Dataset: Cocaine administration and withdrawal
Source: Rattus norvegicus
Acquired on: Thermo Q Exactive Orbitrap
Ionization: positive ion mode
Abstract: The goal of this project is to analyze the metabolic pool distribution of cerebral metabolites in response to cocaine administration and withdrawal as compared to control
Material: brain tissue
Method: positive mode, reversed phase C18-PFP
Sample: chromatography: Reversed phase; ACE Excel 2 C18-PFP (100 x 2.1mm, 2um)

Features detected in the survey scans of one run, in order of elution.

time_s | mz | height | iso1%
317 | 301.3 | 1.3e5 | -
317 | 278.5 | 8.2e4 | -
317 | 255.1 | 6.8e4 | -
317 | 338.0 | 5.5e4 | -
317 | 271.3 | 5.4e4 | -
317 | 611.5 | 5.4e4 | -
317 | 299.3 | 5.3e4 | -
317 | 613.4 | 4.3e4 | -
317 | 191.3 | 4.0e4 | -
317 | 595.1 | 3.5e4 | -
317 | 573.1 | 3.4e4 | -
317 | 528.8 | 3.2e4 | -
317 | 274.2 | 5.3e4 | -
317 | 558.3 | 3.6e4 | -
317 | 561.8 | 3.1e4 | -
317 | 651.7 | 3.0e4 | -
318 | 399.3 | 5.9e4 | -
318 | 892.8 | 3.8e4 | -
318 | 618.4 | 3.2e4 | -
318 | 653.1 | 3.5e4 | -
318 | 784.0 | 3.4e4 | -
318 | 554.3 | 3.3e4 | -
318 | 675.6 | 3.2e4 | -
318 | 605.3 | 3.1e4 | -
319 | 340.2 | 7.1e4 | -
319 | 345.3 | 6.6e4 | -
319 | 269.2 | 4.7e4 | -
319 | 341.2 | 3.5e4 | -
319 | 310.2 | 4.7e4 | -
319 | 264.1 | 4.5e4 | -
319 | 401.3 | 3.7e4 | -
319 | 620.6 | 3.6e4 | -
319 | 308.2 | 3.6e4 | -
319 | 786.2 | 3.1e4 | -
320 | 536.2 | 3.3e4 | -
320 | 621.6 | 3.1e4 | -
320 | 718.1 | 6.3e4 | -
320 | 273.1 | 5.7e4 | -
320 | 207.2 | 4.5e4 | -
321 | 295.2 | 5.4e4 | -
